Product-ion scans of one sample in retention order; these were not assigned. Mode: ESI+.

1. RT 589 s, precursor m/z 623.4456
<mz>349.0431 351.2017 369.1206 423.1551 457.4629 477.1755 541.2754 542.0046 551.1306 559.3058 560.2209 561.3614 569.2010 570.1649 573.2697 591.2990 592.2643 604.3625 605.2849 606.2673 606.5647 607.4714</mz>
<I>7.3 7.1 9.6 17.7 7.5 10.6 17.1 7.1 16.3 100.0 32.7 11.7 16.2 8.7 11.7 30.0 16.7 29.2 16.4 18.0 7.6 9.4</I>

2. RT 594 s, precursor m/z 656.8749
<mz>259.1058 260.1393 261.1014 273.1198 275.1624 289.1215 298.1583 301.1489 303.1309 313.1853 317.0910 319.1806 331.1798 333.1682 341.1576 349.2143 359.1524 360.2239 377.1566 378.1412 638.2523 639.1883</mz>
<I>13.6 6.7 7.2 7.9 11.1 6.3 9.0 6.5 9.5 16.3 6.1 8.6 68.3 6.4 16.4 6.8 34.0 9.6 100.0 17.6 25.4 6.9</I>

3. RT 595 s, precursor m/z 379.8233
<mz>211.0171 239.0699 257.1422 265.1665 275.1391 276.1705 277.1437 287.1341 293.0978 294.1688 305.2128 319.0988 321.2432 332.1783 333.1135 335.2283 343.1860 351.1893 360.1168 361.1749 362.1616 363.1789</mz>
<I>4.5 4.1 4.4 6.9 25.8 5.9 4.2 6.8 34.3 5.7 5.5 5.5 8.4 7.7 11.7 5.5 9.3 7.2 6.5 100.0 22.6 8.7</I>

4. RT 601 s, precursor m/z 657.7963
<mz>201.1345 209.1700 227.0944 235.2404 245.1281 262.0312 275.0595 293.1405 295.1575 319.1879 333.1704 351.1809 361.1055 367.1489 377.2683 379.1686 380.1781 396.0536 414.1169 415.0732 600.1508 640.1978</mz>
<I>9.9 7.5 6.9 5.7 25.9 8.3 6.7 9.1 5.4 5.6 7.6 7.9 7.1 6.2 5.7 60.2 9.2 7.1 100.0 19.6 25.0 12.3</I>

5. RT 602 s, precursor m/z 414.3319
<mz>135.0815 136.1470 151.0415 161.0650 172.9839 178.0171 208.0277 222.1034 224.0838 262.1074 263.0915 264.0497 280.0032 323.1809 336.1026 354.1787 367.1187 368.1620 386.0144 395.1681 396.0846 397.1834</mz>
<I>100.0 4.9 6.4 5.5 8.1 4.6 4.5 5.1 4.6 6.3 8.6 7.6 11.3 10.9 4.6 5.7 9.1 9.4 4.5 7.5 17.9 5.7</I>

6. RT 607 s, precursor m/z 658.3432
<mz>201.2441 210.1298 245.0818 247.0925 293.1254 315.2574 319.1784 321.1153 331.2770 333.1834 351.2537 361.1799 362.3699 377.1035 379.2250 380.1454 396.1465 413.6957 414.0960 415.1022 600.1823 640.1108</mz>
<I>5.3 5.9 10.3 8.7 7.4 6.3 9.0 5.9 5.3 14.3 7.7 15.2 5.4 13.1 100.0 16.1 12.2 16.0 73.0 24.1 16.0 11.8</I>

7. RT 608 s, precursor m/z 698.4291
<mz>268.1182 299.0756 361.1195 379.1621 400.1776 401.1746 402.1566 403.1857 404.0905 417.1552 419.1964 423.2592 441.1189 606.2213 648.1996 649.1513 650.2368 651.3159 678.3086 679.3301 680.2087 681.2877</mz>
<I>17.4 31.7 19.9 25.0 21.6 17.5 100.0 32.1 16.0 16.9 21.6 24.1 49.8 20.2 61.2 21.0 67.1 19.6 21.8 23.8 63.7 26.6</I>

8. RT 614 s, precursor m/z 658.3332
<mz>201.0782 245.0899 275.1011 277.1989 280.0539 294.1179 319.1265 331.1624 333.1175 341.1340 351.1669 361.2249 377.2034 378.1786 379.1418 380.1526 396.1722 414.0999 415.0512 600.1898 601.1871 640.1979</mz>
<I>14.1 34.7 21.8 14.0 11.9 9.4 9.7 39.3 20.1 11.6 21.9 27.3 22.1 11.5 78.3 21.3 9.9 100.0 44.5 22.4 18.7 24.3</I>

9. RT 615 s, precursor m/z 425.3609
<mz>184.1898 199.1684 227.1621 237.2081 241.1689 243.2029 244.0358 265.1712 280.3220 281.1960 283.1786 284.0131 322.3433 326.2696 362.1841 366.3377 380.2340 381.2226 390.3247 406.2431 407.2489 408.2769</mz>
<I>19.0 10.4 10.1 9.1 8.4 7.9 8.5 13.1 19.2 8.5 11.5 8.7 14.3 39.9 14.0 9.0 15.4 10.2 9.5 68.5 100.0 80.4</I>

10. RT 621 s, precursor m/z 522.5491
<mz>184.0408 185.0979 219.1154 451.0818 451.3410 475.2414 479.3586 486.5228 503.2386 504.3076 505.2939 506.2130</mz>
<I>100.0 4.7 1.2 1.4 1.2 1.7 1.7 1.6 1.1 78.8 20.7 2.8</I>

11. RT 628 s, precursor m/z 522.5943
<mz>184.0681 185.0502 397.2131 439.0596 441.1417 445.3531 482.1251 502.3577 504.3113 505.2611 506.3781</mz>
<I>38.5 2.2 2.6 2.8 2.6 1.3 1.3 1.5 100.0 29.9 5.2</I>

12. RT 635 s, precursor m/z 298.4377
<mz>111.1152 164.9907 166.0219 178.0123 181.0530 183.1234 199.0844 200.0532 223.1491 229.9905 251.0645 253.1655 261.3081 267.1474 268.1468 269.2225 273.8968 278.1634 278.3214 279.2052 280.1832 281.1482</mz>
<I>9.4 13.3 15.4 11.0 24.7 15.5 23.5 9.6 20.3 17.5 21.3 19.9 10.7 27.3 10.0 14.8 20.2 22.5 10.4 100.0 9.6 37.9</I>

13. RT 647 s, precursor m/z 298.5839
<mz>146.9907 173.0869 179.1150 190.9595 199.2380 219.0844 238.1779 238.9898 239.1799 250.2096 257.1781 261.1593 268.1773 278.1158 278.8688 279.2065 280.2061 281.2443</mz>
<I>9.9 27.8 9.4 21.5 2.9 14.9 14.3 5.6 21.2 8.6 4.0 71.4 15.5 44.7 3.4 100.0 43.9 37.6</I>

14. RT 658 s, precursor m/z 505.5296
<mz>193.0148 210.0530 230.0658 243.0669 259.0584 299.0818 300.0717 334.0413 348.0784 349.0978 350.0705 351.1572 379.0844 381.1721 394.1532 421.1735 424.3286 425.2293 486.1965 487.2314 489.1938 490.2772</mz>
<I>6.2 3.5 3.6 6.9 3.6 36.5 9.2 3.7 6.6 100.0 13.7 18.9 4.7 30.6 5.3 8.3 5.1 7.5 6.7 6.5 18.2 6.1</I>

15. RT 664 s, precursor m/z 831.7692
<mz>267.0403 268.0354 269.1561 373.2115 375.1897 391.2318 417.1852 418.1931 419.2023 420.1788 433.1342 435.1841 436.1462 437.1297 575.1344 637.2850 811.5021 812.2839 825.5255 826.4601 827.4742 829.5630</mz>
<I>1.5 2.7 4.4 3.4 2.6 2.4 10.3 4.3 100.0 18.4 2.3 82.8 14.4 2.5 2.4 3.6 2.4 3.5 2.9 1.9 2.1 1.6</I>

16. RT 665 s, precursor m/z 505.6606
<mz>192.9911 229.1498 243.0978 299.0596 301.1469 349.0754 350.1784 351.0612 381.1334 394.2316 421.2169 424.3294 443.3200 462.4933 471.1787 472.3235 486.2863 487.2408 488.2491 489.2339 490.1923 494.7335</mz>
<I>10.8 5.9 6.6 62.3 6.7 99.2 18.5 7.5 38.9 29.8 17.9 8.3 7.7 6.3 10.8 6.2 37.6 29.1 19.6 100.0 18.7 6.5</I>

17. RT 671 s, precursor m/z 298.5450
<mz>173.0845 185.1159 189.1783 204.8651 209.0296 211.0518 215.0842 223.0848 233.1541 241.0900 251.9586 253.0839 256.0543 261.1218 267.9900 268.3386 269.0543 278.3320 279.1638 280.0070 281.1169 282.3345</mz>
<I>31.7 34.3 19.2 20.9 35.9 14.9 15.7 15.0 45.9 100.0 12.8 47.0 46.6 29.9 26.9 24.5 64.0 46.3 97.3 87.1 57.3 75.8</I>

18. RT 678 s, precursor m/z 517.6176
<mz>189.1155 254.0535 287.0530 291.2719 296.1467 298.2401 332.1156 383.9279 402.9216 406.3051 429.4218 434.7438 437.0745 455.1008 456.7468 474.3215 476.9911 478.0345 496.2717 498.2058 499.1973 508.2378</mz>
<I>12.9 16.3 21.4 11.2 13.1 12.7 12.6 12.7 13.0 11.6 17.2 12.3 100.0 16.6 15.8 16.7 15.7 28.6 21.7 41.3 12.4 19.9</I>

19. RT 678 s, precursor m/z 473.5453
<mz>205.0841 235.0430 247.1156 301.8663 315.1558 329.1687 393.2144 401.3410 427.3325 429.2304 451.3375 452.3794 453.2937 454.1530 454.4248 455.1637 456.1414 457.2389 461.8083 464.0070 464.3059 468.2299</mz>
<I>18.4 21.8 15.5 18.2 18.4 25.1 18.9 17.6 23.6 26.3 31.8 38.7 100.0 29.2 42.0 89.4 17.8 35.6 22.0 28.6 20.7 20.5</I>

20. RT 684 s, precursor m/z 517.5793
<mz>256.2025 311.2224 329.1790 335.1401 395.1909 417.1884 419.7899 420.0382 427.1588 435.1474 437.1092 473.2413 477.9490 486.2732 497.7718 498.2562 499.3303 500.1473 500.4430 501.2324 508.3262 508.7413</mz>
<I>22.1 21.8 22.6 21.9 23.7 69.9 24.0 27.2 22.9 36.7 61.6 47.8 25.4 28.6 34.5 56.5 96.0 36.8 41.1 29.8 100.0 70.6</I>

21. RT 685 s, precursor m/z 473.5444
<mz>254.0212 289.1447 373.1507 377.1909 378.1680 411.2847 427.1811 429.1588 431.1250 437.2192 439.3477 445.2227 446.2295 453.3590 454.2940 455.2609 456.2703 457.1888 463.3559 464.2283 464.7281 465.2074</mz>
<I>6.4 7.1 8.9 43.2 9.5 8.4 10.5 6.1 5.4 5.6 5.5 100.0 18.7 12.0 37.4 37.1 12.7 5.8 9.1 69.5 32.7 5.4</I>

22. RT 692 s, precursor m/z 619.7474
<mz>305.2009 418.2100 437.2285 459.9208 499.3054 513.2346 514.3558 541.1155 542.2795 560.2429 563.2094 564.5845 575.2900 576.4090 583.2549 585.3162 600.3337 600.9365 601.3213 602.3360 603.0256 603.3178</mz>
<I>18.0 19.4 57.7 19.7 100.0 30.1 29.5 19.1 65.1 73.7 22.3 21.2 78.1 20.9 23.4 40.8 49.6 19.4 43.7 100.0 26.5 26.6</I>

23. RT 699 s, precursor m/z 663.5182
<mz>218.1441 219.0973 236.0947 336.1318 337.0966 338.1898 353.0849 354.1401 373.2005 449.2507 450.1848 543.3573 544.3646 549.2708 550.2827 551.1855 579.2721 613.2954 644.1611 645.2543 646.4440 661.2838</mz>
<I>17.4 4.0 5.4 83.9 13.4 4.1 3.4 9.8 3.8 25.9 4.5 13.0 4.3 100.0 27.2 7.6 3.5 6.8 6.5 5.8 4.6 3.6</I>

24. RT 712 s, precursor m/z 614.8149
<mz>177.1088 221.0806 265.1053 270.8176 271.2170 283.2267 309.1333 315.1175 316.0984 327.1848 353.1226 371.1960 397.2759 415.2100 416.1982 465.3392 509.1944 553.4224 596.3284 597.3368 598.3262 599.3449</mz>
<I>3.3 4.6 3.9 2.0 4.4 2.0 3.1 5.7 2.3 2.7 1.7 4.1 1.4 18.0 3.9 2.0 3.1 4.1 2.2 100.0 22.7 1.1</I>

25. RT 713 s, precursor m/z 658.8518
<mz>265.0153 271.1575 272.1472 309.1495 314.9961 315.1870 328.3344 371.1643 372.9597 377.2208 422.1771 441.2946 459.2305 460.2725 491.0224 553.3953 575.3239 597.3306 640.7093 641.3515 642.3822 643.4043</mz>
<I>6.7 2.8 1.9 3.1 4.4 5.0 1.9 2.8 2.1 2.7 1.9 4.7 20.8 3.4 3.2 2.5 2.6 9.8 2.9 100.0 29.2 2.1</I>

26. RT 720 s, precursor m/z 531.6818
<mz>206.9903 240.1468 243.1783 249.0840 323.0217 349.1669 353.8804 393.3028 419.1653 420.3036 457.2717 469.2724 485.0179 487.3364 492.1798 507.1980 509.7415 510.6779 512.2556 513.3934 514.2092 515.3085</mz>
<I>44.3 59.9 31.6 15.8 16.7 65.4 11.2 12.4 47.3 28.7 18.3 46.6 25.1 22.1 11.7 16.6 19.8 20.4 38.7 100.0 21.0 11.5</I>

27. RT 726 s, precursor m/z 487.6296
<mz>264.1468 305.2066 332.1470 343.2093 344.2412 385.8656 409.1301 410.3088 414.3038 414.9910 425.1936 426.3629 443.2740 445.2847 447.1057 467.4910 467.9322 468.3179 469.1878 469.9675 471.3765 478.7740</mz>
<I>52.4 34.4 30.3 31.6 100.0 28.9 29.6 41.7 54.2 31.7 43.4 31.7 55.6 62.2 28.6 89.0 29.4 50.7 57.8 33.1 58.9 30.5</I>

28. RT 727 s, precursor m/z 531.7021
<mz>172.0620 175.1618 188.0125 281.1728 282.1935 295.1652 323.2286 324.2130 343.2037 378.1454 389.3219 396.1502 402.1931 408.2144 420.2771 494.3205 495.3031 501.2072 511.2823 512.2581 513.2078 514.2896</mz>
<I>5.8 9.2 5.4 95.3 33.4 17.8 83.5 18.8 5.9 5.4 5.6 5.7 5.3 5.3 22.5 9.9 5.7 7.2 19.0 100.0 54.4 28.9</I>

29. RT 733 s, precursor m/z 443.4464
<mz>186.1405 187.1458 275.0974 282.3347 299.1542 300.2625 301.1913 317.1636 323.1469 360.1145 367.3000 379.3771 397.2677 406.1828 407.2436 423.3134 424.2905 425.2696 426.0875 426.3020 427.2076 441.4064</mz>
<I>100.0 9.6 5.2 16.5 6.7 41.6 14.2 6.8 5.1 6.5 7.7 9.3 6.7 9.3 19.7 25.6 27.6 43.2 10.2 10.7 6.1 8.3</I>

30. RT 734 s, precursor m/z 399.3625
<mz>165.1045 213.0547 215.1494 229.2803 253.1335 269.1466 273.1646 283.2184 285.0898 295.1955 309.2520 311.2483 312.0883 313.2074 326.0989 337.2900 351.2581 379.2986 380.2964 381.1202 381.3196 382.2203</mz>
<I>9.7 9.9 11.2 10.8 18.7 10.4 14.0 11.2 13.6 35.2 11.7 15.3 26.6 57.6 16.4 14.5 15.1 100.0 21.9 12.2 9.7 10.0</I>

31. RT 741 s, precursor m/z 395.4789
<mz>183.0596 197.0457 251.1045 253.2119 265.0387 269.1541 291.0704 293.1913 296.1408 306.0593 307.2024 311.1790 321.2134 325.2628 335.1406 341.1851 349.2989 359.1561 376.3328 376.9854 377.3025 378.3582</mz>
<I>7.7 10.7 13.9 14.7 8.5 13.4 7.9 27.7 14.4 9.6 13.4 31.0 11.9 14.5 19.1 7.7 27.4 7.9 14.2 18.5 100.0 20.4</I>

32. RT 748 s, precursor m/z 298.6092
<mz>169.2095 177.1158 201.0218 203.9593 212.9904 227.0533 228.1778 255.0931 256.0219 261.1319 263.0843 269.0985 279.0338 282.0843</mz>
<I>36.8 33.5 50.9 30.8 20.2 32.7 21.6 37.0 22.2 41.0 41.6 100.0 45.7 36.4</I>

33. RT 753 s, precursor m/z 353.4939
<mz>125.1199 158.1153 179.9285 225.7419 227.1783 228.1673 240.1393 244.9757 255.2719 271.2092 275.1469 291.0783 292.9282 293.2409 316.0219 318.2094 332.0250 334.1230 334.3420 335.1494 336.1251 337.1469</mz>
<I>18.0 17.3 15.7 13.0 43.3 14.1 39.3 16.9 34.7 33.5 20.4 34.5 22.3 19.6 22.0 24.5 27.6 100.0 28.1 49.4 63.9 11.9</I>

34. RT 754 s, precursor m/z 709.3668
<mz>285.1419 395.0858 403.2407 411.1301 417.1339 429.3092 435.1896 447.2361 587.3394 629.3309 630.2880 647.3214 648.3596 663.3155 665.3173 666.3668 673.3223 689.4269 690.5042 691.3087 692.4720 707.4196</mz>
<I>25.3 16.5 55.6 12.4 10.6 11.2 12.3 27.3 15.6 14.3 9.8 72.1 40.3 33.0 100.0 47.5 16.7 19.3 20.3 57.7 15.8 54.4</I>

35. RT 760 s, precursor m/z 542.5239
<mz>161.0581 173.0126 175.1382 178.0719 179.0616 189.1966 202.0706 208.0807 230.0407 245.2340 246.0908 248.0428 248.9519 262.0781 263.1994 264.2041 280.0255 282.0905 433.2490 439.3567 492.2226 524.3130</mz>
<I>77.4 9.5 12.1 38.4 10.9 16.5 16.8 26.7 11.4 51.9 11.9 93.1 14.6 9.3 100.0 21.1 13.4 10.6 15.3 9.7 14.0 21.9</I>

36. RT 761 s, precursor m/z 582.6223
<mz>212.0193 213.9732 227.0639 228.0466 228.9880 230.0461 242.0069 254.0324 255.9171 270.9913 283.9279 302.0571 303.0002 489.2131 534.1352 535.4115 550.1664 552.2351 562.2307 564.3064 565.4964 578.7720</mz>
<I>6.8 49.1 16.2 34.0 8.7 18.5 6.7 9.4 6.7 26.1 11.5 100.0 16.8 6.6 10.0 7.5 12.3 6.7 8.4 6.1 6.2 6.2</I>

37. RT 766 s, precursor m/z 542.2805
<mz>161.0186 162.1360 178.0882 179.0753 208.1127 243.2584 244.2504 245.1434 246.0876 248.0692 249.0037 261.1906 262.1821 263.2118 264.1650 464.3145 469.3052 481.2804 491.2876 510.2035 523.3102 524.2685</mz>
<I>46.1 25.8 22.1 21.0 32.3 23.9 16.0 34.6 11.3 67.8 15.6 100.0 52.9 57.9 27.8 13.0 12.4 13.3 11.8 19.9 20.0 27.6</I>

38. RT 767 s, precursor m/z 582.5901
<mz>177.0288 221.0752 265.1160 271.0588 283.2370 306.3284 324.2589 326.1902 327.1382 371.1990 372.2117 409.0355 493.3789 522.2667 532.2346 536.6102 537.2745 537.3821 548.5084 563.3718 564.3567 566.4607</mz>
<I>25.4 42.0 21.4 17.2 26.9 20.8 20.8 18.9 35.0 43.9 16.5 18.9 30.4 20.6 19.1 17.6 79.5 16.3 43.1 38.3 27.2 100.0</I>

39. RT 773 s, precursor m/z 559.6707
<mz>173.0228 177.8654 230.1782 247.0434 261.0801 278.0394 383.2406 449.2108 453.9605 454.3687 472.1205 487.3040 514.4307 515.2556 528.2719 529.3967 530.3384 532.4907 541.6223 542.2900 543.2173 543.3707</mz>
<I>18.0 10.8 11.8 19.1 28.1 72.9 15.2 11.3 13.1 11.3 12.8 25.0 15.0 12.8 12.1 14.8 17.0 15.0 11.7 100.0 15.1 12.7</I>

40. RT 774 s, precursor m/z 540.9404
<mz>159.1196 161.0309 173.0804 177.0891 178.0690 179.0525 208.0309 243.2265 246.0459 248.0406 261.2020 263.2302 282.1094 325.0582 463.2641 494.2918 495.3692 496.1888 506.2651 521.3041 523.3395 524.3491</mz>
<I>16.7 44.2 14.9 15.1 17.5 16.5 32.7 45.4 36.3 65.5 100.0 18.1 14.4 13.9 16.3 47.8 16.3 13.9 14.9 45.5 42.5 35.8</I>

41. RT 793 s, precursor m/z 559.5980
<mz>198.9593 200.0222 239.1410 283.8030 284.1375 301.1329 302.0598 304.8967 336.3343 391.3658 392.2754 395.2942 414.3968 439.3291 440.2736 455.2671 479.2885 480.2758 510.2021 515.2404 517.0951 533.3035</mz>
<I>3.2 1.8 5.3 2.3 2.2 2.6 9.3 1.7 2.1 3.6 2.4 4.6 1.9 100.0 21.5 2.7 36.0 3.1 2.6 1.9 3.4 2.7</I>

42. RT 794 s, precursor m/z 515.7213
<mz>178.0293 221.2409 229.9591 269.9281 305.1100 305.9283 313.2094 399.3972 422.1467 424.2092 435.2885 451.1797 464.7246 471.3291 474.3981 491.8551 494.1096 495.2762 495.8977 496.2544 510.6783 511.2314</mz>
<I>28.1 21.2 23.9 72.3 38.8 25.8 25.3 31.8 36.1 27.6 91.4 17.7 63.1 100.0 61.0 29.5 53.0 51.0 19.5 84.2 19.9 29.4</I>

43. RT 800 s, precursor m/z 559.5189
<mz>210.0208 214.0302 226.9968 228.0110 238.9993 242.1974 252.9596 271.1107 302.1227 422.1629 439.3417 440.3247 441.2416 479.3047 480.2563 480.4312 511.2354 527.2211 540.3331 541.2354 542.1653 548.8386</mz>
<I>5.0 11.1 5.3 9.2 5.4 5.0 5.6 7.9 33.1 5.9 100.0 21.4 4.7 36.0 5.5 6.1 6.2 4.5 4.5 4.7 5.3 4.6</I>

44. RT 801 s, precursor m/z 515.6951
<mz>176.9589 192.1094 211.0671 234.0673 256.1630 284.0391 296.9285 393.0541 395.3246 396.3235 422.1450 422.9889 435.2373 458.9409 465.1055 466.1340 467.1971 468.1828 496.1704 497.3143 499.0178 507.3634</mz>
<I>14.5 13.0 13.1 13.0 18.5 20.2 15.1 20.3 96.2 46.3 100.0 14.6 35.4 14.7 30.7 62.6 31.2 13.0 45.3 13.4 12.7 17.7</I>

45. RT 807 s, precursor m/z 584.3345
<mz>199.1987 213.9963 227.0871 227.9375 255.1778 270.9592 283.3229 284.0578 302.0927 311.2540 490.2621 491.2331 492.2897 534.2286 535.1859 564.2454 564.5319 565.3108 565.5498 566.4064 567.2930 567.5394</mz>
<I>15.8 51.9 15.1 20.1 21.2 36.8 21.5 22.4 100.0 15.7 53.4 39.3 25.5 86.8 35.0 45.3 49.4 74.0 18.0 88.5 37.9 19.3</I>

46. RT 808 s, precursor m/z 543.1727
<mz>161.0123 162.1034 175.1024 178.0498 178.9979 202.0523 204.0256 207.0700 208.0363 220.0343 230.0149 245.1513 248.0046 249.0993 262.0863 263.1680 264.1237 265.1712 305.2653 469.3239 482.3938 524.3330</mz>
<I>97.9 17.2 15.2 50.0 18.9 25.2 11.8 11.5 33.3 19.4 21.5 40.2 100.0 13.8 8.9 80.7 18.2 19.7 9.6 9.6 13.3 13.1</I>

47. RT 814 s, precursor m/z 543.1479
<mz>161.0645 163.1491 176.0357 178.0950 179.0562 187.1011 189.0681 202.0432 208.0479 230.0264 231.0607 245.2072 248.0219 248.9936 262.0577 263.2054 264.1320 282.1301 509.4286 523.2568 524.3821 526.4495</mz>
<I>89.0 17.4 17.1 44.3 17.1 13.6 14.4 15.7 24.4 13.1 14.9 48.2 100.0 21.7 11.1 67.0 14.4 15.6 11.0 12.3 15.4 13.7</I>

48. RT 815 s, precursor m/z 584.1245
<mz>227.1226 255.1782 283.2105 300.2402 302.0776 324.1749 327.1470 371.1456 439.3415 471.2780 472.3892 490.2720 533.2557 537.3761 538.1511 548.4769 549.5177 564.5029 565.3049 566.4609 567.4012 567.5689</mz>
<I>6.8 9.1 5.7 6.5 11.0 5.8 9.7 9.6 7.6 11.5 7.0 17.9 6.5 9.0 5.9 27.6 13.3 43.2 70.5 100.0 38.5 16.4</I>

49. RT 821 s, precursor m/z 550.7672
<mz>270.3060 276.2197 282.2099 283.2454 294.2842 295.2273 296.2587 300.2523 301.2870 522.5748 532.4900 533.4073 534.6351</mz>
<I>1.5 1.1 5.9 2.3 100.0 17.9 1.8 15.8 5.5 1.2 8.1 3.8 1.0</I>

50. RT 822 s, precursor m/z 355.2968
<mz>163.1629 185.1213 187.1720 199.1215 201.1328 213.1183 215.1501 225.1095 227.1570 231.1122 239.1236 241.1159 243.2088 253.1619 255.1915 256.2202 257.2372 259.1501 295.2411 309.2381 319.2050 337.2145</mz>
<I>18.5 26.4 29.5 17.9 19.2 45.7 35.9 16.6 28.5 45.3 20.6 25.6 21.5 18.0 100.0 45.8 17.4 29.6 34.1 98.0 27.5 77.0</I>

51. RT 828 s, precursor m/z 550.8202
<mz>177.1077 282.2531 283.1411 294.2553 295.2491 296.3183 297.2725 298.2903 300.2655 327.2273 343.1354 419.3054 421.2870 433.2199 447.3360 504.4182 507.3512 513.2469 514.2363 532.2832 533.3060 534.3315</mz>
<I>5.5 8.8 11.1 100.0 19.9 25.1 6.4 5.7 14.6 6.0 7.5 7.8 11.1 10.0 8.8 5.7 51.2 16.8 7.0 20.2 26.7 7.6</I>

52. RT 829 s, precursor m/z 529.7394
<mz>175.0349 198.1158 245.1166 251.1467 257.0602 271.0842 319.0795 360.1470 406.1618 467.3818 467.9080 482.2864 484.3310 485.3441 499.3033 505.6682 509.8978 510.4140 510.5940 511.3148 512.3584 513.2626</mz>
<I>27.7 35.9 44.1 32.5 36.4 39.1 28.2 27.7 46.7 32.4 39.9 42.6 33.1 100.0 37.0 31.6 29.6 79.8 27.0 32.0 46.6 55.4</I>

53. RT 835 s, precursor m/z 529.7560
<mz>177.0221 201.0534 213.9291 342.1480 411.3184 412.2977 469.2744 473.1699 473.3790 483.2420 484.2922 485.2494 486.4007 492.3678 492.5911 494.3961 510.3072 511.2373 512.0869 512.3688 513.1383 513.3646</mz>
<I>16.6 21.3 34.9 27.2 100.0 29.9 17.3 20.2 24.1 54.2 23.8 31.3 19.9 16.0 22.7 20.2 42.0 81.8 18.2 30.8 27.5 32.5</I>

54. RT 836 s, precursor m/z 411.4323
<mz>161.1115 173.1594 187.1066 189.0920 191.1122 199.1415 231.1338 251.1549 267.1500 269.1287 284.1682 285.1821 286.1948 287.1375 288.2177 323.1967 327.1494 341.1918 342.1819 353.2476 393.2776 394.2946</mz>
<I>11.7 12.1 9.9 11.8 11.9 12.5 20.2 19.6 23.4 34.2 14.2 65.6 16.2 100.0 15.8 13.1 10.1 48.8 13.3 22.3 23.7 10.1</I>

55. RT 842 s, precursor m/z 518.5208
<mz>161.0641 178.0411 179.1077 187.0355 202.0555 205.0957 208.0416 229.9550 231.0112 239.0218 239.1945 243.9422 248.0304 249.0385 280.0594 286.2333 442.3342 446.2808 486.8076 486.9902 487.4256 500.3882</mz>
<I>56.4 26.2 2.0 2.0 5.2 2.2 5.6 2.8 1.9 1.9 2.3 1.4 100.0 13.1 2.5 1.9 1.4 5.8 1.8 2.2 3.7 7.0</I>

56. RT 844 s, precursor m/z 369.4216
<mz>187.1620 199.1344 215.1642 217.1531 227.1836 229.1922 231.1418 241.1513 245.1486 255.1733 269.1852 270.2422 271.2161 273.1537 281.2119 299.1512 309.2031 313.2007 323.2209 324.2386 333.2393 351.2109</mz>
<I>25.4 19.4 31.7 15.6 47.7 29.2 16.1 17.2 41.2 19.5 58.9 56.5 26.6 22.3 17.3 16.3 35.0 17.9 100.0 20.5 24.2 83.4</I>

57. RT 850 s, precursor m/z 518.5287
<mz>161.0757 178.0542 208.0467 230.9872 239.1788 248.0115 249.1135 249.9181 280.1698 283.1017 315.3038 457.1965 459.2773 473.3399 474.3069 475.0534 476.2520 486.1326 499.1226 500.2572 502.2680 516.3407</mz>
<I>56.8 27.6 8.8 6.2 12.9 100.0 18.2 6.0 5.5 5.3 6.2 6.8 7.9 12.4 5.2 6.1 5.5 6.2 6.2 6.4 6.0 5.3</I>

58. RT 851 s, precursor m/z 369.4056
<mz>133.1600 147.1452 163.2134 187.1555 199.1156 201.1719 203.1442 215.1738 227.1535 229.1597 230.2037 231.1593 245.1432 269.2350 270.2145 273.2224 309.2168 313.1582 323.2403 324.2382 333.2374 351.2153</mz>
<I>19.5 21.9 18.0 25.6 32.7 27.1 22.5 34.3 33.8 34.0 19.5 19.3 39.4 44.9 53.3 19.0 39.3 20.4 100.0 43.9 24.2 72.8</I>

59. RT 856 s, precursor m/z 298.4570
<mz>106.9908 120.0198 156.9904 170.9904 172.0529 173.0626 175.1632 182.0527 187.0181 199.0843 213.1501 214.1158 227.1873 229.1155 241.1317 242.1185 250.8345 255.0936 255.2749 256.0945 266.3034 281.2405</mz>
<I>5.5 3.6 11.6 11.2 10.5 6.2 5.1 4.8 13.3 4.7 43.4 9.9 47.5 4.5 48.0 3.6 6.6 100.0 31.4 14.6 13.0 4.1</I>

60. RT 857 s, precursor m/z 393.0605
<mz>112.9016 113.1407 148.9913 149.9245 167.0164 227.1196 249.1935 251.2621 259.9848 260.9600 261.3039 268.1836 269.1271 271.0842 279.0590 280.0295 281.2372 293.2715 309.1605 345.1823 374.9280 375.3308</mz>
<I>4.9 9.1 100.0 11.2 28.9 5.8 3.5 3.9 9.6 7.6 8.6 15.1 10.9 4.3 74.9 19.0 10.4 3.9 3.4 4.1 5.1 4.4</I>

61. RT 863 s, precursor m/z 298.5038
<mz>134.0523 139.0847 142.9567 150.1468 157.0517 165.0839 177.0512 185.1782 192.1461 193.2055 224.2718 239.1159 251.1327 254.2472 255.1539 256.0220 256.9929 280.1463 282.3290 282.9857</mz>
<I>6.5 22.4 5.9 64.0 10.5 21.5 6.6 30.6 27.4 4.5 26.8 30.2 35.0 26.1 82.1 100.0 22.5 34.8 7.0 8.0</I>

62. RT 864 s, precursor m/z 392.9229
<mz>112.9573 148.9985 149.9827 167.0078 195.0322 209.1573 227.1093 261.0234 265.1359 267.0976 268.1258 269.1755 278.7334 279.0593 281.1346 293.1378 322.2960 335.2825 348.1801 364.2932 373.4092 375.2171</mz>
<I>9.0 100.0 8.4 27.7 8.3 7.1 7.8 16.5 10.7 10.4 82.0 16.3 20.2 65.5 25.0 7.0 6.9 9.4 8.1 8.7 11.1 14.5</I>

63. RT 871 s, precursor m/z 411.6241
<mz>221.0573 227.0918 249.0286 267.0909 269.1486 285.0441 295.1711 298.1795 299.1255 301.0461 305.0913 310.1108 335.1871 348.2873 353.1772 354.3074 368.3643 375.2076 392.4292 393.2795 394.2932 395.1602</mz>
<I>9.9 9.1 10.9 13.5 23.4 15.1 11.7 96.8 15.3 8.5 8.1 8.4 8.8 8.6 8.0 8.8 8.3 9.1 9.9 100.0 33.2 7.9</I>

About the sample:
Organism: Fungi
Instrument: amaZon X
Preparation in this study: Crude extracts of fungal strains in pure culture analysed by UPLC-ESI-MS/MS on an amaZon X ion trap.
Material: crude extract of pure fungal culture
Method: UPLC-ESI-MS/MS, amaZon X
Setting: root endosphere isolate
Data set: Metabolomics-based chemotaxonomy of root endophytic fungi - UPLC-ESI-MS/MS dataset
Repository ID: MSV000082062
